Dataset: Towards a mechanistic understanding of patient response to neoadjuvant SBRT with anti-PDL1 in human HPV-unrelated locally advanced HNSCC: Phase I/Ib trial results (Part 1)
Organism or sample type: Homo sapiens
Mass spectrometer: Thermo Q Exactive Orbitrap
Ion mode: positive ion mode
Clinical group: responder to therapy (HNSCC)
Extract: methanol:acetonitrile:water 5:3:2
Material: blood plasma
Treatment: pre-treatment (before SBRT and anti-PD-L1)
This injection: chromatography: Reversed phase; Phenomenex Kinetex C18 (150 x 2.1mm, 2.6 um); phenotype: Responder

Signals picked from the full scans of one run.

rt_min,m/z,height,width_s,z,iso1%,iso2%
1.83,172.133,2.5e5,4,-,-,-
1.83,139.018,2.5e5,9,-,-,-
1.83,639.103,1.4e5,4,-,-,-
1.83,195.993,1.4e5,5,-,-,-
1.83,349.017,1.2e5,5,-,-,-
1.83,257.074,1.2e5,5,-,-,-
1.83,109.522,1.2e5,7,-,-,-
1.83,331.044,1.2e5,3,-,-,-
1.83,208.039,1.2e5,4,-,-,-
1.83,116.107,1.1e5,9,-,-,-
1.83,452.206,1.1e5,2,-,-,-
1.83,72.045,9.4e4,7,-,-,-
1.83,152.071,9.1e4,8,-,-,-
1.83,257.168,8.6e4,2,-,-,-
1.83,155.070,8.4e4,1,-,-,-
1.84,227.154,1.5e5,2,-,-,-
1.84,251.185,1.5e5,3,-,-,-
1.84,88.040,1.3e5,4,-,-,-
1.84,271.165,1.2e5,2,-,-,-
1.84,109.102,1.2e5,7,-,-,-
1.84,125.071,1.1e5,7,-,-,-
1.84,215.128,1.1e5,7,-,-,-
1.84,236.149,9.9e4,7,-,-,-
1.84,81.521,1.0e5,5,-,-,-
1.84,300.217,1.0e5,3,-,-,-
1.84,206.081,7.5e4,2,-,-,-
1.84,159.083,7.2e4,6,-,-,-
1.85,332.243,1.4e5,3,-,-,-
1.85,90.092,1.3e5,7,-,-,-
1.85,151.035,1.2e5,5,-,-,-
1.85,337.014,1.1e5,5,-,-,-
1.85,82.066,8.1e4,11,-,-,-
1.85,181.026,6.3e4,8,-,-,-
1.85,125.096,6.2e4,6,-,-,-
1.85,97.992,5.9e4,2,-,-,-
1.85,162.076,5.7e4,7,-,-,-
1.85,110.020,1.5e5,6,-,-,-
1.85,86.061,1.3e5,9,-,-,-
1.85,129.055,1.1e5,9,-,-,-
1.85,81.071,9.4e4,5,-,-,-
1.85,95.086,7.2e4,3,-,-,-
1.85,90.527,7.2e4,2,-,-,-
1.85,229.143,6.6e4,3,-,-,-
1.85,181.072,6.5e4,8,-,-,-
1.85,133.086,5.9e4,5,-,-,-
1.85,197.117,5.5e4,3,-,-,-
1.86,629.195,2.6e5,10,-,-,-
1.86,367.991,1.6e5,7,-,-,-
1.86,143.081,1.4e5,7,-,-,-
1.86,144.102,1.1e5,9,-,-,-
1.86,225.060,1.1e5,7,-,-,-
1.86,537.149,1.0e5,7,-,-,-
1.86,184.985,9.2e4,10,-,-,-
1.86,160.080,9.2e4,3,-,-,-
1.86,557.173,8.7e4,5,-,-,-
1.86,183.102,8.2e4,5,-,-,-
1.86,363.035,7.9e4,5,-,-,-
1.86,383.983,7.8e4,6,-,-,-
1.86,174.012,7.8e4,5,-,-,-
1.86,214.122,7.1e4,6,-,-,-
1.86,137.065,7.0e4,7,-,-,-
1.86,299.079,6.5e4,8,-,-,-
1.86,233.077,5.5e4,5,-,-,-
1.86,179.143,5.3e4,4,-,-,-
1.86,191.102,5.2e4,2,-,-,-
1.86,522.089,5.1e4,3,-,-,-
1.86,190.071,2.8e5,16,-,-,-
1.86,312.217,2.6e5,3,-,-,-
1.86,82.639,1.9e5,3,-,-,-
1.86,146.060,1.8e5,5,-,-,-
1.86,72.082,1.7e5,7,-,-,-
1.86,464.131,1.7e5,9,-,-,-
1.86,656.225,1.4e5,6,1,60,-
1.86,264.180,1.4e5,6,-,-,-
1.86,127.112,1.4e5,6,-,-,-
1.86,199.069,1.4e5,4,-,-,-
1.86,85.085,1.3e5,12,-,-,-
1.86,167.998,1.2e5,6,-,-,-
1.86,186.222,1.1e5,3,-,-,-
1.86,171.102,1.1e5,3,-,-,-
1.86,99.056,1.1e5,7,-,-,-
1.86,149.071,1.1e5,7,-,-,-
1.86,329.030,1.0e5,4,-,-,-
1.86,153.091,9.9e4,6,-,-,-
1.86,99.045,9.8e4,7,-,-,-
1.86,139.988,9.3e4,6,-,-,-
1.86,131.053,9.2e4,9,-,-,-
1.86,287.149,8.6e4,7,-,-,-
1.86,546.254,7.8e4,1,-,-,-
1.86,116.053,7.8e4,10,-,-,-
1.86,111.044,7.7e4,6,-,-,-
1.86,154.123,7.7e4,5,-,-,-
1.86,227.164,7.7e4,5,-,-,-
1.86,158.081,7.4e4,9,-,-,-
1.86,153.127,7.2e4,5,-,-,-
1.86,434.169,6.8e4,1,-,-,-
1.86,703.213,6.8e4,9,-,-,-
1.86,98.061,6.6e4,7,-,-,-
1.86,354.041,6.3e4,3,-,-,-
1.86,218.139,5.4e4,3,-,-,-
1.86,379.793,5.1e4,3,-,-,-
1.87,83.486,2.0e5,8,-,-,-
1.87,508.188,1.4e5,5,-,-,-
1.87,75.056,1.3e5,11,-,-,-
1.87,123.041,1.2e5,4,-,-,-
1.87,446.120,7.1e4,9,-,-,-
1.87,142.086,6.4e4,5,-,-,-
1.87,302.232,2.7e5,2,-,-,-
1.87,262.159,2.1e5,2,-,-,-
1.87,371.327,1.6e5,3,-,-,-
1.87,378.041,1.5e5,7,-,-,-
1.87,195.138,8.0e4,9,-,-,-
1.87,174.149,7.4e4,6,-,-,-
1.87,271.227,7.3e4,9,-,-,-
1.87,255.232,7.2e4,6,-,-,-
1.87,149.045,7.2e4,5,-,-,-
1.87,593.157,6.5e4,5,-,-,-
1.87,356.070,6.2e4,7,-,-,-
1.87,211.133,5.8e4,4,-,-,-
1.87,139.075,5.6e4,9,-,-,-
1.88,381.986,2.5e5,8,-,-,-
1.88,223.988,2.3e5,9,-,-,-
1.88,630.192,2.0e5,7,1,38,-
1.88,582.207,1.8e5,7,-,-,-
1.88,568.340,1.6e5,5,1,40,-
1.88,156.991,1.4e5,7,-,-,-
1.88,128.107,1.3e5,6,-,-,-
1.88,199.169,1.3e5,4,-,-,-
1.88,583.207,1.3e5,5,-,-,-
1.88,702.212,1.2e5,7,-,-,-
1.88,519.138,1.1e5,9,-,-,-
1.88,135.117,1.1e5,4,-,-,-
1.88,130.065,1.1e5,2,-,-,-
1.88,332.206,1.1e5,7,-,-,-
1.88,130.159,1.0e5,6,-,-,-
1.88,127.050,1.0e5,7,-,-,-
1.88,111.056,9.3e4,6,-,-,-
1.88,333.144,8.9e4,2,-,-,-
1.88,283.263,8.9e4,11,-,-,-
1.88,348.014,8.6e4,6,-,-,-
1.88,124.051,8.3e4,9,-,-,-
1.88,390.112,8.2e4,6,-,-,-
1.88,481.157,7.4e4,5,-,-,-
1.88,85.029,6.6e4,8,-,-,-
1.88,378.240,6.2e4,3,-,-,-
1.88,181.122,6.1e4,7,-,-,-
1.88,146.053,5.4e4,10,-,-,-
1.88,137.096,5.0e4,3,-,-,-
1.89,69.046,2.4e5,7,-,-,-
1.89,176.071,1.8e5,3,-,-,-
1.89,80.050,1.3e5,8,-,-,-
1.89,142.123,1.2e5,6,-,-,-
1.89,482.324,1.1e5,7,-,-,-
1.89,465.128,1.0e5,6,-,-,-
1.89,141.091,1.0e5,6,-,-,-
1.89,89.060,9.7e4,6,-,-,-
1.89,132.531,9.5e4,11,-,-,-
1.89,500.276,9.2e4,3,-,-,-
1.89,223.169,8.4e4,5,-,-,-
1.89,584.205,8.2e4,5,-,-,-
1.89,158.154,7.8e4,5,-,-,-
1.89,183.138,7.3e4,5,-,-,-
1.89,504.308,7.2e4,4,-,-,-
1.89,139.050,7.1e4,9,-,-,-
1.89,194.525,7.0e4,2,-,-,-
1.89,98.072,6.7e4,6,-,-,-
1.89,140.071,6.6e4,8,-,-,-
1.89,115.074,6.4e4,5,-,-,-
1.89,96.045,6.2e4,9,-,-,-
1.89,209.154,6.2e4,3,-,-,-
1.89,181.014,5.8e4,4,-,-,-
1.89,350.232,2.4e5,2,1,28,-
1.89,85.068,1.1e5,4,-,-,-
1.89,107.071,1.1e5,4,-,-,-
1.89,103.051,1.1e5,8,-,-,-
1.89,309.227,9.1e4,2,-,-,-
1.89,338.232,7.9e4,2,-,-,-
1.89,586.273,7.8e4,2,-,-,-
1.89,120.081,5.2e4,3,-,-,-
1.90,259.094,2.3e5,2,-,-,-
1.90,582.114,1.8e5,2,-,-,-
1.90,358.258,1.8e5,2,-,-,-
1.90,95.061,1.4e5,11,-,-,-
1.90,147.056,1.2e5,6,-,-,-
1.90,275.068,9.3e4,2,-,-,-
1.90,380.256,8.3e4,5,-,-,-
1.90,179.060,7.8e4,2,-,-,-
1.90,207.159,7.1e4,3,-,-,-
1.90,299.139,6.7e4,6,-,-,-
1.90,197.153,5.7e4,9,-,-,-
1.90,121.101,5.3e4,5,-,-,-
1.90,337.259,5.2e4,1,-,-,-
1.90,212.201,4.9e4,4,-,-,-
1.90,292.201,9.6e4,2,-,-,-
1.90,252.123,8.4e4,2,-,-,-
1.90,87.045,8.3e4,5,-,-,-
1.90,154.086,8.2e4,9,-,-,-
1.90,100.040,7.8e4,8,-,-,-
1.90,99.081,5.3e4,9,-,-,-
1.90,182.081,5.3e4,4,-,-,-
